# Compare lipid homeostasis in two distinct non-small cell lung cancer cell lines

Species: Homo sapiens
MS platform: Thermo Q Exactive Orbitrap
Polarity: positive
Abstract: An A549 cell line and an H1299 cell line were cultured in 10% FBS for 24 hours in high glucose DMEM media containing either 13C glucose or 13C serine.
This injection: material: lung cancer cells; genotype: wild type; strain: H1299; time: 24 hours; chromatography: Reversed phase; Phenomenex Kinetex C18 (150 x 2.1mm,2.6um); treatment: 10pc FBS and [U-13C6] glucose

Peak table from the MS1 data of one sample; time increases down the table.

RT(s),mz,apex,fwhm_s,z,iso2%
756,765.5172,6.4e5,5,-,-
756,766.5212,5.0e5,5,1,36
756,778.5346,4.7e5,4,-,-
756,775.5500,4.4e5,5,-,-
756,684.5825,4.4e5,5,1,-
756,928.5926,3.7e5,4,1,-
756,771.5371,3.3e5,4,-,-
757,763.5771,1.6e6,5,-,-
757,647.5844,1.4e6,5,-,-
757,923.6375,1.0e6,5,1,-
757,803.5567,6.0e5,6,-,-
757,826.5590,4.9e5,9,1,-
757,802.5352,4.6e5,5,1,-
757,641.5132,3.2e5,5,-,-
758,636.4960,1.5e6,6,1,28
758,779.5537,1.2e6,10,-,-
758,1426.1382,6.7e5,4,1,-
758,640.5087,4.0e5,5,-,-
758,680.5152,3.5e5,6,-,-
758,639.5057,3.5e5,7,-,-
758,746.5336,1.1e6,5,1,-
758,751.5496,9.9e5,5,-,-
758,741.5154,8.6e5,7,-,-
758,864.6398,7.8e5,5,1,-
758,739.6024,6.7e5,6,-,-
758,753.5568,5.8e5,6,-,-
758,743.5265,3.3e5,13,-,-
759,741.5311,7.6e5,6,-,-
759,1426.2088,6.4e5,3,-,-
759,622.5672,5.3e5,7,1,-
759,745.5304,4.9e5,4,-,-
759,1412.1635,7.9e5,4,1,-
759,540.5033,3.8e5,7,-,-
760,777.5465,2.5e6,9,1,-
760,735.5900,1.6e6,6,1,72
760,748.5397,1.3e6,6,1,93
760,878.5693,1.1e6,6,1,-
760,690.5440,1.1e6,8,1,-
760,1414.1698,1.1e6,4,1,-
760,752.5533,8.1e5,6,-,-
760,742.5188,5.7e5,6,-,-
760,894.5970,5.6e5,7,1,-
760,920.6532,3.5e5,6,-,-
760,754.5596,3.2e5,5,-,-
760,768.5789,2.0e6,4,1,13
760,643.5978,1.0e6,6,-,-
760,744.5266,6.5e5,5,-,-
760,901.6209,5.3e5,5,-,-
760,1427.2140,4.9e5,4,1,74
760,733.6754,4.4e5,6,-,-
760,921.6563,4.3e5,5,-,-
760,693.5533,4.2e5,8,-,-
760,741.6094,4.1e5,6,-,-
761,906.6094,1.2e6,9,1,-
761,640.5877,1.1e6,7,-,-
761,642.5946,9.8e5,7,-,-
761,909.6170,9.7e5,7,1,47
761,881.5788,8.5e5,5,1,-
761,638.5815,6.4e5,5,-,-
761,637.5771,5.5e5,6,-,-
761,902.6233,5.2e5,4,1,91
761,661.5273,5.2e5,6,-,-
761,919.6497,3.1e5,6,-,-
761,738.5421,3.0e5,4,-,-
761,838.5598,2.8e6,9,-,-
761,634.5672,1.6e6,7,1,-
761,892.5904,1.4e6,5,1,-
761,641.5911,1.2e6,5,-,-
761,889.5804,1.2e6,7,-,-
761,841.5690,1.0e6,9,-,-
761,714.5062,8.4e5,6,1,-
761,639.5847,7.9e5,6,-,-
761,646.6073,7.5e5,6,1,-
761,595.5595,6.1e5,5,-,-
761,502.5105,3.2e5,7,-,-
762,631.5575,1.5e6,6,-,-
762,708.6481,7.7e5,5,1,91
762,648.6143,3.9e5,8,-,-
762,550.5592,3.8e5,5,-,-
762,500.5040,3.5e5,5,-,-
762,594.5850,2.0e6,5,1,-
762,776.5796,1.0e6,5,-,-
762,644.6010,9.9e5,6,-,-
762,645.6038,7.3e5,6,-,-
762,687.5786,6.5e5,6,-,-
762,852.6077,4.9e5,7,1,-
762,898.6115,4.1e5,3,1,90
762,546.5460,3.5e5,5,-,-
762,917.6427,3.2e5,4,-,-
762,686.5739,3.0e5,5,-,-
763,520.5086,2.4e6,5,1,14
763,694.6022,2.1e6,5,1,-
763,702.6294,1.8e6,5,-,-
763,592.5783,1.8e6,6,-,-
763,538.5191,1.5e6,6,1,-
763,590.5717,1.4e6,5,-,-
763,596.5912,1.2e6,5,1,-
763,695.6298,1.1e6,6,1,-
763,751.5770,8.2e5,7,-,-
763,842.5734,7.1e5,7,-,-
763,530.5422,6.8e5,5,1,-
763,601.6082,6.4e5,5,-,-
763,599.6020,5.5e5,6,-,-
763,712.6612,4.6e5,4,-,-
763,587.5617,4.5e5,4,-,-
763,526.5288,4.0e5,6,-,-
763,586.5580,3.5e5,6,-,-
763,857.5793,2.9e6,6,1,-
763,696.6092,2.9e6,6,1,-
763,757.5969,2.7e6,6,1,72
763,756.5932,2.2e6,6,-,-
763,582.5446,1.9e6,6,1,-
763,754.5871,1.9e6,6,-,-
763,753.5838,1.7e6,7,-,-
763,746.5604,1.4e6,11,-,-
763,864.5751,1.4e6,10,-,-
763,593.5817,1.3e6,5,-,-
763,579.5346,1.2e6,5,1,-
763,752.5801,1.2e6,6,-,-
763,832.5943,1.2e6,9,-,-
763,591.5749,1.1e6,5,-,-
763,692.5953,1.1e6,7,-,-
763,584.5514,1.0e6,5,1,-
763,604.6185,8.4e5,6,1,-
763,606.6251,8.4e5,5,-,-
763,693.5987,8.3e5,5,-,-
763,528.5356,6.8e5,4,1,-
763,732.6761,6.6e5,9,-,-
763,589.5681,6.5e5,6,-,-
763,532.5488,5.7e5,5,-,-
763,603.6154,5.6e5,5,-,-
763,738.6075,5.6e5,5,-,-
763,548.5527,5.5e5,5,1,-
763,763.6172,5.2e5,5,-,-
763,740.6109,5.0e5,10,-,-
763,1210.8136,4.6e5,6,-,-
763,742.6184,3.6e5,10,-,-
764,755.5903,2.4e6,5,-,-
764,602.6119,7.5e5,6,-,-
764,600.6050,7.1e5,5,-,-
764,588.5648,6.2e5,5,-,-
764,607.6283,5.5e5,5,-,-
764,534.5555,4.4e5,5,-,-
764,876.6406,3.7e5,4,-,-
764,527.5323,3.1e5,3,-,-
765,761.6102,1.1e6,6,-,-
765,818.5958,8.0e5,5,-,-
765,608.6318,5.7e5,5,-,-
765,707.6449,5.3e5,5,-,-
765,998.2891,2.8e6,6,1,84
765,831.5909,2.2e6,9,-,-
765,708.5969,2.1e6,3,-,-
765,835.6215,1.8e6,5,1,13
765,740.5586,1.2e6,6,-,-
765,737.5491,1.1e6,5,-,-
765,598.5981,9.6e5,5,-,-
765,1445.1812,8.4e5,5,1,75
765,745.5761,7.5e5,5,-,-
765,653.5503,6.6e5,5,-,-
765,1429.1284,6.2e5,5,-,-
765,775.6177,5.2e5,8,-,-
765,859.5852,3.8e5,6,-,-
766,789.5838,3.1e6,7,-,-
766,788.5803,2.5e6,7,-,-
766,797.6106,2.3e6,6,1,-
766,741.5616,1.2e6,6,1,67
766,738.5536,1.1e6,5,-,-
766,748.5863,6.9e5,6,-,-
766,746.5800,6.6e5,5,-,-
766,657.5634,4.0e5,4,-,-
766,732.5312,3.6e5,5,-,-
766,1422.1038,3.0e5,4,-,-
766,786.5739,1.7e6,6,-,-
766,812.5225,1.3e6,5,1,-
766,739.5560,1.1e6,6,-,-
766,749.5899,8.7e5,6,-,-
766,1423.1094,4.8e5,4,1,104
767,728.5196,1.5e6,7,1,-
767,736.5453,1.1e6,6,-,-
767,802.5586,8.1e5,8,-,-
767,1438.1575,7.1e5,4,1,96
767,734.5375,5.2e5,6,-,-
767,641.5503,5.1e5,5,1,-
767,1430.1307,5.0e5,5,1,-
767,829.6085,4.7e5,9,-,-
767,644.5606,4.1e5,5,-,-
767,654.5540,3.5e5,5,-,-
767,916.5920,3.3e5,4,-,-
767,815.5318,3.3e5,5,-,-
767,833.5793,3.1e6,9,-,-
767,824.5928,9.0e5,9,-,-
767,751.5967,8.0e5,6,1,76
767,702.5071,6.1e5,10,-,-
767,802.5368,6.0e5,7,1,-
767,637.5514,5.0e5,9,-,-
767,751.5498,3.9e5,4,-,-
767,852.5518,3.7e5,5,-,-
767,755.6100,3.5e5,5,-,-
767,1421.1021,3.2e5,4,-,-
767,831.6158,3.2e5,8,-,-
